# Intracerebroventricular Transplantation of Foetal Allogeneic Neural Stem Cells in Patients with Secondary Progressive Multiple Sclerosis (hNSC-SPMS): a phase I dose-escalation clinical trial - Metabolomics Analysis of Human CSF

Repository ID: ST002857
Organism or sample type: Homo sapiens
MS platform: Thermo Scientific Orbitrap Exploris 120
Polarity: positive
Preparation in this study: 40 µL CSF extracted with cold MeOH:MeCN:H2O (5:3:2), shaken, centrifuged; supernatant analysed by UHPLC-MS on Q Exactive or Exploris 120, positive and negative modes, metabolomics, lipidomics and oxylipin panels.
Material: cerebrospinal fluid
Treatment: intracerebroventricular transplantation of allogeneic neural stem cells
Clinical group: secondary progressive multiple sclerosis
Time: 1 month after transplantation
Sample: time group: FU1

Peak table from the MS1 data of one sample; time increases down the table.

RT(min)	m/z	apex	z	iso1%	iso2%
2.77	562.693	1.2e5	3	89	-
2.77	561.041	1.0e5	-	-	-
2.77	634.393	8.2e4	-	-	-
2.77	496.330	1.8e5	2	59	-
2.78	124.087	2.1e5	-	-	-
2.78	664.438	2.0e5	1	40	-
2.78	499.319	9.5e4	3	69	-
2.78	671.619	9.3e4	-	-	-
2.78	569.377	1.8e5	2	61	-
2.78	427.245	1.4e5	-	-	-
2.79	113.071	2.2e5	-	-	-
2.79	447.185	1.4e5	-	-	-
2.79	614.484	1.1e5	1	34	-
2.79	493.852	9.2e4	2	54	-
2.79	853.230	3.4e5	1	76	-
2.79	570.458	1.7e5	-	-	-
2.79	561.111	1.3e5	-	-	-
2.79	663.466	1.1e5	-	-	-
2.79	540.124	3.5e5	1	40	25
2.79	629.098	2.5e5	1	45	29
2.79	565.082	2.5e5	1	44	-
2.79	523.097	2.4e5	1	37	27
2.79	469.314	2.1e5	-	-	-
2.79	845.113	1.8e5	1	81	55
2.79	583.093	1.2e5	1	51	-
2.79	799.163	9.5e4	1	59	47
2.80	613.067	1.5e5	1	53	-
2.80	608.877	3.4e5	-	-	-
2.80	619.440	2.8e5	1	37	-
2.80	182.985	1.8e5	-	-	-
2.80	556.860	1.2e5	-	-	-
2.80	697.076	1.1e5	-	-	-
2.80	810.599	1.0e5	1	45	-
2.80	141.959	8.1e4	-	-	-
2.81	486.147	1.0e6	1	35	18
2.81	216.923	9.2e5	-	-	-
2.81	114.074	8.0e5	-	-	-
2.81	429.089	5.6e5	1	28	19
2.81	401.075	5.6e5	1	25	16
2.81	270.978	5.3e5	1	7	-
2.81	135.003	5.2e5	-	-	-
2.81	634.876	5.2e5	1	12	-
2.81	391.091	5.0e5	1	25	19
2.81	415.037	4.5e5	1	29	21
2.81	702.864	4.2e5	1	16	-
2.81	473.115	3.8e5	1	31	21
2.81	540.890	3.5e5	1	10	-
2.81	472.902	3.3e5	-	-	-
2.81	420.885	3.3e5	-	-	-
2.81	467.123	3.3e5	1	28	-
2.81	352.898	2.9e5	-	-	-
2.81	218.920	2.7e5	-	-	-
2.81	73.047	2.5e5	-	-	-
2.81	447.100	2.5e5	1	28	29
2.81	553.100	2.4e5	1	36	24
2.81	80.948	2.1e5	-	-	-
2.81	488.873	2.1e5	-	-	-
2.81	642.424	1.8e5	2	61	-
2.81	474.940	1.8e5	-	-	-
2.81	406.953	1.5e5	-	-	-
2.81	535.171	1.3e5	1	27	-
2.81	359.029	1.3e5	-	-	-
2.81	242.925	1.3e5	-	-	-
2.81	382.044	1.1e5	-	-	-
2.81	284.910	1.1e5	-	-	-
2.81	354.895	9.1e4	-	-	-
2.81	171.943	8.7e4	-	-	-
2.81	542.928	8.7e4	-	-	-
2.81	338.965	8.4e4	-	-	-
2.81	422.882	8.2e4	-	-	-
2.81	575.413	5.4e5	1	34	-
2.81	737.485	1.2e5	2	102	-
2.81	105.043	8.5e4	-	-	-
2.82	715.471	1.1e5	-	-	-
2.82	763.084	2.1e5	-	-	-
2.82	764.084	1.7e5	1	66	-
2.82	69.045	9.8e4	-	-	-
2.82	711.128	8.6e4	1	69	-
2.82	570.458	8.1e4	-	-	-
2.83	505.087	1.3e5	1	37	-
2.83	526.432	1.9e5	1	33	-
2.84	785.147	3.5e5	1	63	57
2.84	140.068	3.1e5	-	-	-
2.84	312.326	1.0e5	-	-	-
2.84	713.107	1.0e5	1	68	-
2.84	239.237	2.0e5	-	-	-
2.84	353.266	1.3e5	-	-	-
2.84	234.132	1.2e5	-	-	-
2.84	425.288	4.2e5	1	25	-
2.84	817.192	1.4e5	-	-	-
2.85	852.230	4.4e5	1	84	75
2.85	482.405	2.7e5	-	-	-
2.85	635.130	1.7e5	-	-	-
2.85	727.123	1.3e5	-	-	-
2.85	818.193	1.2e5	-	-	-
2.85	723.183	9.9e4	-	-	-
2.85	768.119	9.1e4	1	66	46
2.85	444.338	5.8e5	-	-	-
2.85	721.186	3.3e5	-	-	-
2.85	438.379	2.7e5	-	-	-
2.85	716.230	2.2e5	1	51	59
2.85	702.214	1.5e5	-	-	-
2.85	651.125	1.2e5	-	-	-
2.85	703.214	1.1e5	1	61	-
2.85	878.284	9.0e4	1	88	-
2.85	311.256	8.1e4	-	-	-
2.86	394.353	2.6e5	1	27	-
2.86	871.182	1.8e5	-	-	-
2.86	873.180	1.2e5	-	-	-
2.86	818.216	9.6e4	-	-	-
2.86	715.974	8.4e4	-	-	-
2.87	584.203	7.6e5	-	-	-
2.87	308.026	4.1e5	-	-	-
2.87	429.089	1.9e5	-	-	-
2.87	130.159	1.7e5	-	-	-
2.87	73.046	2.7e5	-	-	-
2.87	207.033	1.8e5	-	-	-
2.88	168.055	2.5e5	-	-	-
2.88	147.066	1.7e5	-	-	-
2.88	504.108	8.7e5	-	-	-
2.88	375.095	8.0e5	-	-	-
2.88	299.062	7.0e5	-	-	-
2.88	505.105	5.8e5	-	-	-
2.88	447.117	4.4e5	1	28	-
2.88	315.093	4.1e5	-	-	-
2.88	617.091	4.0e5	-	-	-
2.88	322.078	3.4e5	-	-	-
2.88	585.205	3.4e5	-	-	-
2.88	150.044	2.6e5	-	-	-
2.88	139.908	2.3e5	-	-	-
2.88	906.826	3.2e5	-	-	-
2.88	298.082	3.2e5	-	-	-
2.88	568.192	3.1e5	-	-	-
2.88	695.106	2.4e5	-	-	-
2.88	80.037	1.6e5	-	-	-
2.89	877.189	5.8e5	-	-	-
2.89	299.079	2.9e5	-	-	-
2.89	878.189	6.3e5	1	57	-
2.90	709.149	5.9e5	1	62	-
2.90	80.050	4.3e5	-	-	-
2.90	711.128	3.3e5	1	50	-
2.90	707.170	3.2e5	-	-	-
2.90	102.128	2.6e5	-	-	-
2.90	873.179	2.2e5	-	-	-
2.90	878.283	2.1e5	-	-	-
2.90	879.283	2.0e5	-	-	-
2.90	721.185	2.0e5	-	-	-
2.90	113.071	1.0e5	-	-	-
2.90	727.123	2.4e5	-	-	-
2.90	709.168	9.5e4	-	-	-
2.91	702.214	1.5e5	-	-	-
2.91	294.939	5.9e5	1	7	-
2.91	838.839	1.9e5	-	-	-
2.91	352.898	1.2e5	-	-	-
2.91	218.920	9.4e4	-	-	-
2.92	158.964	9.5e5	-	-	-
2.92	566.889	5.0e5	-	-	-
2.92	770.851	2.0e5	-	-	-
2.92	420.885	1.3e5	-	-	-
2.92	593.158	1.3e5	1	50	-
2.92	488.873	1.3e5	-	-	-
2.92	234.132	1.1e5	-	-	-
2.92	683.544	3.2e5	1	37	-
2.92	421.254	2.6e5	1	25	-
2.92	358.244	1.5e5	-	-	-
2.92	239.237	1.3e5	-	-	-
2.93	140.068	2.3e5	-	-	-
2.93	431.917	9.3e4	1	38	-
2.94	845.113	4.9e5	1	85	62
2.94	727.123	2.7e5	1	39	36
2.94	447.100	9.8e4	-	-	-
2.94	270.978	8.6e4	-	-	-
2.94	785.147	4.6e5	1	49	45
2.94	669.156	2.9e5	-	-	-
2.94	355.282	2.2e5	1	18	-
2.94	635.130	2.1e5	1	43	32
2.94	480.157	2.0e5	1	34	-
2.94	670.157	2.0e5	-	-	-
2.94	671.153	1.5e5	1	39	-
2.94	248.059	1.1e5	-	-	-
2.95	876.267	1.9e5	1	76	-
2.95	732.225	1.5e5	-	-	-
2.95	731.131	1.5e5	1	60	52
2.95	702.214	1.4e5	-	-	-
2.95	733.226	1.4e5	-	-	-
2.95	720.461	9.6e4	-	-	-
2.95	877.189	4.1e5	1	76	64
2.95	80.050	3.6e5	-	-	-
2.95	878.285	2.9e5	1	70	66
2.95	582.208	2.0e5	1	43	-
2.95	628.397	1.3e5	-	-	-
2.95	711.454	9.8e4	-	-	-
2.95	668.417	9.8e4	-	-	-
2.95	182.985	9.6e4	-	-	-
2.95	655.820	9.5e4	-	-	-
2.95	628.195	8.6e4	-	-	-
2.96	707.170	3.2e5	-	-	-
2.96	871.181	2.9e5	1	67	65
2.96	247.167	2.6e5	1	14	-
2.96	426.218	2.1e5	-	-	-
2.96	121.966	1.7e5	-	-	-
2.96	111.020	1.3e5	-	-	-
2.96	174.128	1.0e5	-	-	-
2.96	731.869	9.9e4	-	-	-
2.96	659.426	8.9e4	-	-	-
2.96	74.096	6.6e5	-	-	-
2.96	102.128	2.1e5	-	-	-
2.96	673.430	1.1e5	-	-	-
2.96	695.035	1.1e5	-	-	-
2.96	669.926	1.1e5	-	-	-
2.96	130.159	1.0e5	-	-	-
2.96	664.826	1.0e5	-	-	-
2.96	676.865	8.6e4	-	-	-
2.96	703.051	8.5e4	-	-	-
2.96	712.646	8.3e4	-	-	-
2.96	656.021	8.1e4	-	-	-
2.97	703.215	9.5e4	-	-	-
2.97	103.956	8.5e4	-	-	-
2.97	664.626	9.1e4	-	-	-
2.97	686.432	8.6e4	-	-	-
2.97	840.158	8.5e4	1	68	73
2.98	619.099	4.0e5	1	50	33
2.98	614.143	1.7e5	1	49	35
2.98	135.003	8.7e4	-	-	-
2.98	646.236	8.6e4	-	-	-
2.98	635.406	1.0e5	2	85	-
2.98	589.429	9.1e4	-	-	-
2.98	653.080	8.5e4	-	-	-
2.98	687.167	8.0e4	-	-	-
2.98	660.251	8.0e4	-	-	-
2.99	626.601	9.3e4	-	-	-
2.99	638.071	9.2e4	-	-	-
3.00	124.087	2.3e5	-	-	-
3.00	429.089	2.0e5	1	25	-
3.00	545.403	1.6e5	1	38	-
3.00	447.099	1.1e5	-	-	-
3.00	540.448	1.1e5	-	-	-
3.00	704.193	9.6e5	-	-	-
3.00	706.191	4.1e5	1	41	17
3.00	113.071	2.9e5	-	-	-
3.01	799.162	1.4e5	1	64	46
3.01	725.122	1.2e5	-	-	-
3.01	678.088	8.8e4	-	-	-
3.01	648.207	8.2e4	-	-	-
3.01	501.376	3.1e5	1	28	-
3.01	496.421	1.1e5	-	-	-
3.01	726.124	9.6e4	1	71	-
3.01	685.039	8.2e4	-	-	-
3.02	708.170	1.7e5	-	-	-
3.02	685.240	9.4e4	-	-	-
3.02	124.087	2.4e5	-	-	-
3.02	98.512	1.6e5	-	-	-
3.02	575.106	1.2e5	1	39	35
3.02	677.428	1.0e5	-	-	-
3.02	638.238	8.2e4	-	-	-
3.02	457.350	5.8e5	1	27	-
3.02	619.099	2.5e5	1	58	35
3.02	338.342	9.7e4	-	-	-
3.03	89.507	1.4e5	-	-	-
3.03	662.587	8.2e4	-	-	-
3.03	413.324	6.4e5	1	23	-
3.03	408.368	1.1e5	-	-	-
3.03	797.183	9.7e4	1	65	-
3.04	124.087	1.1e5	-	-	-
3.05	369.298	4.2e5	1	22	-
3.05	455.334	9.4e4	-	-	-
3.06	657.112	6.8e5	1	49	29
3.06	523.098	4.6e5	1	35	26
3.06	114.074	3.8e5	-	-	-
3.06	725.099	3.7e5	1	53	37
3.06	639.102	1.4e5	1	58	26
3.06	861.074	1.2e5	-	-	-
3.06	579.106	1.1e5	1	48	-
3.06	613.148	1.1e5	-	-	-
3.06	595.137	9.2e5	1	47	29
3.06	74.096	4.5e5	-	-	-
3.06	80.050	2.9e5	-	-	-
3.06	845.113	1.6e5	1	71	58
3.06	80.037	8.1e4	-	-	-
3.06	81.045	8.1e5	-	-	-
3.06	711.129	3.1e5	1	59	53
3.06	764.160	1.7e5	1	54	46
3.06	706.173	1.5e5	-	-	-
3.06	840.158	9.9e4	1	80	68
3.07	124.087	2.1e5	-	-	-
3.07	85.076	1.1e5	-	-	-
3.07	644.190	5.1e5	1	48	33
3.07	113.071	1.8e5	-	-	-
3.07	662.587	8.7e4	-	-	-
3.09	745.155	1.5e5	1	60	49
3.10	619.099	3.8e5	1	46	27
3.10	614.143	1.3e5	1	50	30
3.10	695.097	8.7e4	1	42	36
3.10	799.162	1.1e5	1	63	-
3.12	477.146	7.4e5	1	28	19
3.12	503.122	1.6e5	-	-	-
3.13	110.020	4.2e5	-	-	-
3.13	845.113	3.9e5	1	68	54
3.13	216.923	2.3e5	-	-	-
3.13	429.089	1.9e5	1	33	18
3.13	783.168	1.8e5	1	67	51
3.13	413.324	1.7e5	-	-	-
3.13	840.158	1.6e5	1	86	58
3.13	515.102	1.5e5	1	43	-
3.13	223.064	1.5e5	-	-	-
3.13	686.936	1.2e5	2	57	-
3.13	630.395	1.1e5	3	58	-
3.13	668.621	9.7e4	-	-	-
3.13	694.274	9.1e4	-	-	-
3.13	655.249	8.7e4	-	-	-
3.13	668.419	8.3e4	-	-	-
3.13	74.096	7.4e5	-	-	-
3.13	294.939	5.5e5	-	-	-
3.13	80.050	3.8e5	-	-	-
3.13	447.100	2.9e5	1	32	19
3.13	247.167	2.2e5	-	-	-
3.13	121.966	1.0e5	-	-	-
3.13	469.081	1.0e5	-	-	-
3.13	135.003	9.6e4	-	-	-
3.13	623.563	9.0e4	-	-	-
3.14	455.335	7.5e5	1	25	-
3.14	124.087	4.0e5	-	-	-
3.14	113.071	3.9e5	-	-	-
3.14	715.450	1.1e5	-	-	-
3.14	352.898	1.0e5	-	-	-
3.14	488.873	9.8e4	-	-	-
3.14	680.424	9.7e4	-	-	-
3.14	616.057	9.1e4	-	-	-
3.14	647.912	9.0e4	-	-	-
3.14	630.901	8.7e4	-	-	-
3.14	420.885	1.1e5	-	-	-
3.14	658.623	9.7e4	-	-	-
3.14	679.599	9.2e4	-	-	-
3.15	369.298	1.3e5	-	-	-
3.15	624.221	8.3e4	2	50	-
3.15	859.165	1.2e5	1	85	68
3.16	709.149	1.6e5	1	54	43
3.16	702.214	1.1e5	1	69	48
3.17	679.433	9.4e4	2	49	-
3.17	521.204	5.1e5	1	36	15
3.18	552.197	2.1e5	1	48	24
3.18	557.153	1.2e5	1	43	-
3.19	675.424	2.3e5	1	43	-
3.19	614.143	1.7e5	-	-	-
3.19	621.095	1.6e5	-	-	-
3.20	571.168	2.2e5	1	43	26
3.20	641.399	8.2e4	-	-	-
3.23	688.833	9.2e4	-	-	-
3.23	614.143	7.9e5	1	49	32
3.23	635.073	1.3e5	1	47	37
3.24	153.113	9.4e4	-	-	-
3.24	689.438	8.4e4	-	-	-
3.24	664.756	8.4e4	2	46	-
3.24	688.446	8.3e4	-	-	-
3.24	85.076	5.2e5	-	-	-
3.24	124.087	4.3e5	-	-	-
3.24	113.071	3.8e5	-	-	-
3.24	99.055	3.8e5	-	-	-
3.24	83.060	2.4e5	-	-	-
3.24	123.079	1.8e5	-	-	-
3.24	128.118	1.8e5	-	-	-
3.24	163.098	1.6e5	-	-	-
3.24	87.092	1.4e5	-	-	-
3.24	140.082	1.2e5	-	-	-
3.24	126.103	1.1e5	-	-	-
3.24	521.204	1.1e5	-	-	-
3.24	111.092	1.0e5	-	-	-
3.24	110.071	1.0e5	-	-	-
3.24	664.923	9.8e4	2	49	-
3.25	688.043	9.2e4	-	-	-
3.26	859.165	1.3e5	1	67	61
3.26	140.068	1.0e5	-	-	-
3.26	799.162	8.6e4	-	-	-
3.26	341.305	6.4e5	1	20	-
3.26	696.443	8.7e4	-	-	-
3.27	630.175	3.3e5	1	51	29
3.27	657.112	1.7e5	1	60	33
3.27	725.099	1.0e5	-	-	-
3.27	635.130	7.8e5	1	51	34
3.27	763.084	3.4e5	1	66	62
3.27	703.118	3.4e5	1	60	36
3.27	639.102	1.6e5	1	49	30
3.27	717.079	9.7e4	-	-	-
3.27	785.066	9.5e4	1	53	46
3.27	595.137	9.3e4	1	34	-
3.27	679.037	9.0e4	-	-	-
3.28	783.167	2.8e5	1	78	52
3.28	658.411	8.5e4	-	-	-
3.29	663.140	2.5e5	1	46	38
3.29	223.064	2.4e5	-	-	-
3.29	715.154	1.1e5	1	66	39
3.29	632.410	9.7e4	-	-	-
3.29	121.966	9.5e4	-	-	-
3.29	633.401	9.1e4	-	-	-
3.29	626.557	8.6e4	-	-	-
3.29	619.387	8.2e4	-	-	-
3.29	472.902	2.1e5	-	-	-
3.29	657.585	9.3e4	-	-	-
3.29	669.241	7.9e5	1	66	34
3.29	664.286	2.2e5	1	51	35
